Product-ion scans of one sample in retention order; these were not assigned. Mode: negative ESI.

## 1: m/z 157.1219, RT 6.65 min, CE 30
# MZ | I (%)
157.122 | 100
113.925 | 59
98.937 | 13
93.052 | 9
89.023 | 3
75.007 | 10

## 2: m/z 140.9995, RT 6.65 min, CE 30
# MZ | I (%)
124.243 | 100
77.843 | 89

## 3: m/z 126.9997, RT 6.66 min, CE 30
# MZ | I (%)
81.785 | 96
80.636 | 90
70.466 | 100

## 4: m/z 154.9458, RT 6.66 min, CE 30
# MZ | I (%)
154.946 | 100
147.391 | 1
133.265 | 1
109.148 | 1
72.991 | 8

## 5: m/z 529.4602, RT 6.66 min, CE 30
# MZ | I (%)
529.461 | 100
511.168 | 5
224.397 | 4
168.241 | 4
142.535 | 4
118.592 | 4
78.491 | 4
76.840 | 3

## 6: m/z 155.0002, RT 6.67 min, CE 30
# MZ | I (%)
118.588 | 24
103.218 | 23
93.447 | 24
72.991 | 100

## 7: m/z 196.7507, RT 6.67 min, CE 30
# MZ | I (%)
176.927 | 69
154.946 | 100
107.167 | 43
76.865 | 39

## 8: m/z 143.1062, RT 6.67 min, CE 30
# MZ | I (%)
143.107 | 100
82.988 | 24
80.070 | 23
70.996 | 26

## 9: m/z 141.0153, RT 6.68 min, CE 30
# MZ | I (%)
129.074 | 98
76.838 | 100

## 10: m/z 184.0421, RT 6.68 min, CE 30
# MZ | I (%)
184.042 | 100
166.031 | 9
137.885 | 2
76.968 | 4

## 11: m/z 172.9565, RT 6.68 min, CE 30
# MZ | I (%)
172.956 | 19
154.946 | 100

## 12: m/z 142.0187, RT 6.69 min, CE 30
# MZ | I (%)
125.732 | 100
115.424 | 96

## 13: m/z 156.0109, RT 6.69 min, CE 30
# MZ | I (%)
156.011 | 100
92.049 | 42
79.979 | 3
78.972 | 2

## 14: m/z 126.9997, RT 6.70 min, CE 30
# MZ | I (%)
114.187 | 90
103.393 | 84
94.842 | 100
81.307 | 99
76.953 | 97

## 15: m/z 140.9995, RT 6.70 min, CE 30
# MZ | I (%)
126.990 | 79
109.005 | 88
100.060 | 93
99.124 | 73
88.058 | 100

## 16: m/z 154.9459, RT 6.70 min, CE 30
# MZ | I (%)
154.946 | 100
133.279 | 1
107.194 | 1
88.548 | 1
79.532 | 1
72.991 | 5

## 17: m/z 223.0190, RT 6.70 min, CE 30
# MZ | I (%)
202.997 | 4
141.015 | 100
115.393 | 5
92.607 | 4
78.161 | 4

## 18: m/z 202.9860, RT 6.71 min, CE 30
# MZ | I (%)
202.986 | 44
174.991 | 100
160.975 | 43
132.980 | 9

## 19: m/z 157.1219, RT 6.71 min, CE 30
# MZ | I (%)
157.122 | 100
113.925 | 68
113.097 | 3
107.925 | 3
98.937 | 13
96.974 | 4
93.052 | 10
84.891 | 2
75.007 | 5

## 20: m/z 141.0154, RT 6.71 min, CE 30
# MZ | I (%)
117.949 | 82
94.994 | 88
93.979 | 76
87.095 | 100
85.909 | 99
83.935 | 88
80.016 | 84
74.088 | 72

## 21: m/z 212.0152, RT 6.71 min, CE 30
# MZ | I (%)
156.011 | 22
148.112 | 100
146.096 | 48
141.000 | 34
136.042 | 24
134.027 | 6
92.049 | 31

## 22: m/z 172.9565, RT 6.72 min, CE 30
# MZ | I (%)
172.956 | 20
154.946 | 100

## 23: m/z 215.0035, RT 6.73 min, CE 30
# MZ | I (%)
196.992 | 9
172.956 | 17
159.010 | 4
154.946 | 100
149.115 | 37
147.099 | 13
143.999 | 8
138.038 | 3
93.052 | 4
92.049 | 4

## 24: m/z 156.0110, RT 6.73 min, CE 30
# MZ | I (%)
156.011 | 100
92.049 | 49
79.980 | 2
78.972 | 3

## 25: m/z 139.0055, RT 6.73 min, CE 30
# MZ | I (%)
139.005 | 24
96.959 | 100
93.859 | 5
85.121 | 5

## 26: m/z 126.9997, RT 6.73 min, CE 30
# MZ | I (%)
113.113 | 99
112.511 | 100
72.833 | 97

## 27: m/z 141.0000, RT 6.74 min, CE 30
# MZ | I (%)
99.312 | 87
93.168 | 100

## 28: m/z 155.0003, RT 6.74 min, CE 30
# MZ | I (%)
84.881 | 18
80.015 | 20
72.992 | 100

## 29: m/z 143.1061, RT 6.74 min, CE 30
# MZ | I (%)
143.106 | 100
81.108 | 45

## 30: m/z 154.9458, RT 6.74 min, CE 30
# MZ | I (%)
154.946 | 100
141.068 | 1
125.932 | 1
118.115 | 1
72.991 | 6

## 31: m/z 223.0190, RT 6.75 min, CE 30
# MZ | I (%)
189.164 | 4
141.015 | 100
99.005 | 3

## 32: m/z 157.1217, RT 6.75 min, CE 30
# MZ | I (%)
157.122 | 100
113.925 | 69
98.937 | 20
96.975 | 4
93.052 | 12
75.007 | 13

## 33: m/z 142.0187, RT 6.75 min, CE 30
# MZ | I (%)
80.498 | 83
74.035 | 100

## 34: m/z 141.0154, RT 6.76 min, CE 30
# MZ | I (%)
104.023 | 94
97.226 | 100
79.381 | 77
78.344 | 97

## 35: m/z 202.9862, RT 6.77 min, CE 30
# MZ | I (%)
202.986 | 38
174.991 | 100
160.975 | 53
132.981 | 7

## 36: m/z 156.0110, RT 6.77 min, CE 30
# MZ | I (%)
156.011 | 100
92.049 | 51
79.979 | 2
78.972 | 2

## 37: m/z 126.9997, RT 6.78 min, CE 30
# MZ | I (%)
77.803 | 100

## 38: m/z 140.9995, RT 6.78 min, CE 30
# MZ | I (%)
84.811 | 80
81.522 | 100

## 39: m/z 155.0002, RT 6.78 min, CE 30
# MZ | I (%)
154.999 | 31
72.991 | 100

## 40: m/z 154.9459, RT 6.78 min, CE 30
# MZ | I (%)
154.946 | 100
99.011 | 1
84.019 | 1
72.991 | 5

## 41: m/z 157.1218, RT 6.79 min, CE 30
# MZ | I (%)
157.122 | 100
122.924 | 3
113.925 | 64
113.096 | 3
107.948 | 2
98.938 | 19
96.975 | 3
93.053 | 5
75.007 | 9

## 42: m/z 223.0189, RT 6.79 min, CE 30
# MZ | I (%)
201.163 | 8
201.144 | 4
141.015 | 100
116.971 | 5

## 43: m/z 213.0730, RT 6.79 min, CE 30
# MZ | I (%)
213.077 | 100
157.015 | 2
156.011 | 1
149.115 | 10
148.112 | 1
147.099 | 5
146.096 | 1
142.003 | 2
141.000 | 1
137.045 | 1
136.042 | 1
93.052 | 2
92.049 | 2

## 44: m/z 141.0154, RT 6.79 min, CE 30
# MZ | I (%)
121.046 | 95
113.373 | 100

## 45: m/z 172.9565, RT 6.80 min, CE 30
# MZ | I (%)
172.956 | 21
154.946 | 100

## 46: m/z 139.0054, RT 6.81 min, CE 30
# MZ | I (%)
139.006 | 36
108.826 | 4
96.958 | 100

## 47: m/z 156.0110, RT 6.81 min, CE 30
# MZ | I (%)
156.011 | 100
92.049 | 49
79.979 | 2
78.972 | 4

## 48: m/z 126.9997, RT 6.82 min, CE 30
# MZ | I (%)
73.674 | 100

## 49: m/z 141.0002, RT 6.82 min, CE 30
# MZ | I (%)
104.215 | 82
90.438 | 75
88.365 | 100
75.130 | 79
74.333 | 88

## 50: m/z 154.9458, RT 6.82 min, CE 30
# MZ | I (%)
154.946 | 100
72.992 | 5

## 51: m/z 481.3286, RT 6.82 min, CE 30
# MZ | I (%)
397.406 | 63
391.234 | 100
203.005 | 88
127.000 | 64
126.858 | 57
93.046 | 65
92.063 | 58

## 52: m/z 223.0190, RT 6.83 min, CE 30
# MZ | I (%)
200.798 | 6
141.015 | 100
116.972 | 4
103.958 | 3
99.005 | 4
76.883 | 4
76.110 | 3

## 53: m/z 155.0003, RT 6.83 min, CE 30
# MZ | I (%)
155.002 | 27
112.902 | 23
72.991 | 100

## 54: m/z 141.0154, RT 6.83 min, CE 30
# MZ | I (%)
108.539 | 78
102.810 | 96
100.974 | 100
94.425 | 89
91.729 | 79
87.480 | 82

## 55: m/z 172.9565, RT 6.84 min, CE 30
# MZ | I (%)
172.956 | 20
154.946 | 100

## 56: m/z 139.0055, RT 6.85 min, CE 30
# MZ | I (%)
139.005 | 29
124.426 | 6
112.951 | 6
96.959 | 100

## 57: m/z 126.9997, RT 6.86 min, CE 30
# MZ | I (%)
87.057 | 96
86.268 | 98
77.715 | 100

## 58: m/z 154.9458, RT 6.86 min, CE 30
# MZ | I (%)
154.946 | 100
124.262 | 1
83.549 | 1
72.991 | 5

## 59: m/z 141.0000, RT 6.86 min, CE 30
# MZ | I (%)
108.603 | 95
70.638 | 100

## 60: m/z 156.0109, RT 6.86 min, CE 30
# MZ | I (%)
156.011 | 100
92.049 | 47
79.980 | 2
78.972 | 2

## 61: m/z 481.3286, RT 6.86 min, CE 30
# MZ | I (%)
391.230 | 100
329.121 | 30
203.017 | 34
176.068 | 28

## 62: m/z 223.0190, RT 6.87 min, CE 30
# MZ | I (%)
201.167 | 8
141.015 | 100
99.004 | 4
84.073 | 4

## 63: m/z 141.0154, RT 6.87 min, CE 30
# MZ | I (%)
137.648 | 100
99.139 | 87
73.892 | 88
72.937 | 87

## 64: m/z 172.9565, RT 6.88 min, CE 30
# MZ | I (%)
172.956 | 21
154.946 | 100

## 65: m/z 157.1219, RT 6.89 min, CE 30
# MZ | I (%)
157.122 | 100
113.925 | 71
113.096 | 6
98.938 | 18
97.930 | 2
93.052 | 4
75.007 | 12

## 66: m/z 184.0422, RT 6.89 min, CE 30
# MZ | I (%)
184.042 | 100
166.032 | 11
94.979 | 3

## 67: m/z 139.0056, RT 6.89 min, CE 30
# MZ | I (%)
139.006 | 27
96.959 | 100

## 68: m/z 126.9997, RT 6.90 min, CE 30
# MZ | I (%)
106.242 | 90
79.200 | 100
74.430 | 91

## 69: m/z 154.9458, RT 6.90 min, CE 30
# MZ | I (%)
154.946 | 100
72.991 | 8

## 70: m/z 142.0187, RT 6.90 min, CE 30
# MZ | I (%)
103.287 | 88
95.051 | 100

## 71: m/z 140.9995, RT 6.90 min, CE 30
# MZ | I (%)
137.071 | 92
116.029 | 66
112.076 | 83
107.090 | 83
105.899 | 84
92.888 | 100
89.973 | 75
73.025 | 68
70.882 | 71

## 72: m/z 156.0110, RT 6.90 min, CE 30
# MZ | I (%)
156.011 | 100
92.049 | 47
79.979 | 2

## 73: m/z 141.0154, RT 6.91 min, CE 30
# MZ | I (%)
127.745 | 93
103.684 | 100
89.175 | 94

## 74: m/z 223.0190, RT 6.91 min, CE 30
# MZ | I (%)
141.015 | 100

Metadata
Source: Homo sapiens
Mass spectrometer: Thermo Q Exactive Plus Orbitrap
Study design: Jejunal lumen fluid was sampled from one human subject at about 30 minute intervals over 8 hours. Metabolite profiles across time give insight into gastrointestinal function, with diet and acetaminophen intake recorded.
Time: time point 20
Material: jejunum lumen supernatant
Method: CSH, negative mode
This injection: factor: Time point 20
Data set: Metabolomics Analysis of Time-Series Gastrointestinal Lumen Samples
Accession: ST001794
